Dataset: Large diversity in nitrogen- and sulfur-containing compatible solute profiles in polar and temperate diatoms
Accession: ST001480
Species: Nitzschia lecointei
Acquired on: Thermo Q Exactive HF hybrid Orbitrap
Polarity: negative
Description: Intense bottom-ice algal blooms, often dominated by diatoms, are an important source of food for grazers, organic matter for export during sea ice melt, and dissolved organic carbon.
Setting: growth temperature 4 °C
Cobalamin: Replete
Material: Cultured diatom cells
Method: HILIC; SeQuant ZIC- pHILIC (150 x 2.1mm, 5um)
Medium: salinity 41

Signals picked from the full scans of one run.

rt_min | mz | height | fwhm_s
2.50 | 61.000 | 1.3e6 | 36
2.56 | 114.935 | 7.9e5 | 74
2.58 | 96.959 | 1.1e6 | 10
2.59 | 124.990 | 1.5e6 | 9
2.62 | 61.987 | 5.0e6 | 21
2.65 | 101.060 | 1.7e6 | 6
2.65 | 237.125 | 8.6e5 | 7
2.69 | 121.028 | 1.8e7 | 4
2.69 | 91.021 | 6.6e6 | 5
2.69 | 106.040 | 6.2e6 | 4
2.69 | 209.045 | 2.8e6 | 4
2.69 | 318.102 | 2.6e6 | 4
2.69 | 107.035 | 1.1e6 | 4
2.70 | 172.061 | 3.7e6 | 3
2.70 | 645.314 | 2.0e6 | 4
2.78 | 60.983 | 1.2e6 | 30
2.83 | 166.054 | 1.4e6 | 456
2.87 | 114.935 | 8.8e5 | 23
2.97 | 107.035 | 1.7e6 | 7
2.97 | 60.983 | 1.1e6 | 12
2.98 | 61.987 | 4.9e6 | 10
2.98 | 60.008 | 1.9e6 | 113
3.01 | 60.983 | 1.2e6 | 7
3.07 | 61.987 | 4.9e6 | 8
3.13 | 106.040 | 1.5e7 | 4
3.13 | 107.035 | 2.7e6 | 4
3.13 | 83.024 | 2.6e6 | 5
3.13 | 109.040 | 2.4e6 | 4
3.13 | 65.013 | 2.4e6 | 4
3.13 | 91.029 | 2.1e6 | 4
3.13 | 82.040 | 2.0e6 | 4
3.13 | 92.024 | 1.5e6 | 4
3.13 | 145.051 | 1.3e6 | 6
3.13 | 132.056 | 1.2e6 | 4
3.13 | 60.982 | 1.0e6 | 8
3.13 | 120.056 | 9.8e5 | 5
3.13 | 121.051 | 8.8e5 | 6
3.13 | 68.013 | 8.5e5 | 5
3.13 | 105.045 | 7.9e5 | 5
3.13 | 136.051 | 7.5e5 | 6
3.23 | 60.983 | 1.2e6 | 6
3.27 | 61.001 | 1.2e6 | 38
3.33 | 82.953 | 1.2e6 | 11
3.38 | 60.983 | 1.1e6 | 8
3.44 | 106.040 | 4.6e6 | 6
3.53 | 61.001 | 1.0e6 | 4
3.53 | 135.944 | 9.5e5 | 154
3.58 | 60.983 | 1.2e6 | 11
3.58 | 80.964 | 8.0e5 | 159
3.64 | 61.001 | 1.2e6 | 45
3.70 | 61.987 | 5.1e6 | 6
3.72 | 60.983 | 1.1e6 | 10
3.73 | 248.973 | 3.3e7 | 513
3.77 | 107.035 | 1.9e6 | 6
3.77 | 132.056 | 1.3e6 | 6
3.77 | 120.056 | 9.0e5 | 5
3.77 | 130.040 | 7.1e5 | 6
3.78 | 91.029 | 1.1e6 | 5
3.80 | 106.040 | 9.5e6 | 6
3.80 | 83.024 | 2.0e6 | 4
3.80 | 109.040 | 1.5e6 | 4
3.80 | 60.983 | 1.1e6 | 7
3.80 | 82.040 | 1.0e6 | 4
3.80 | 65.013 | 8.0e5 | 4
3.80 | 92.024 | 7.7e5 | 4
3.81 | 60.967 | 8.3e5 | 6
3.92 | 211.946 | 1.2e6 | 26
3.92 | 63.991 | 1.0e6 | 19
3.93 | 146.965 | 1.9e6 | 29
3.93 | 60.983 | 1.2e6 | 7
3.95 | 248.894 | 7.9e5 | 21
3.97 | 61.987 | 1.1e8 | 21
3.98 | 209.949 | 8.7e6 | 28
4.10 | 60.967 | 9.2e5 | 5
4.21 | 106.040 | 7.6e6 | 4
4.21 | 60.983 | 1.2e6 | 9
4.21 | 109.040 | 1.1e6 | 4
4.21 | 107.035 | 1.1e6 | 4
4.21 | 82.040 | 1.1e6 | 5
4.21 | 91.029 | 8.9e5 | 4
4.26 | 76.969 | 8.0e5 | 99
4.31 | 179.087 | 2.6e6 | 41
4.32 | 61.000 | 1.2e6 | 43
4.34 | 60.983 | 9.8e5 | 7
4.35 | 106.040 | 7.5e6 | 4
4.35 | 83.024 | 2.3e6 | 4
4.35 | 107.035 | 1.3e6 | 4
4.35 | 91.029 | 9.0e5 | 4
4.35 | 82.040 | 8.9e5 | 5
4.35 | 145.051 | 7.2e5 | 5
4.41 | 60.983 | 9.5e5 | 4
4.48 | 60.983 | 1.2e6 | 6
4.62 | 62.996 | 7.2e6 | 492
4.62 | 60.983 | 1.2e6 | 9
4.74 | 60.992 | 6.2e8 | 497
4.79 | 61.987 | 4.9e6 | 5
4.92 | 106.040 | 5.9e6 | 4
4.92 | 107.035 | 1.3e6 | 4
4.92 | 65.013 | 1.1e6 | 4
4.92 | 109.040 | 9.1e5 | 7
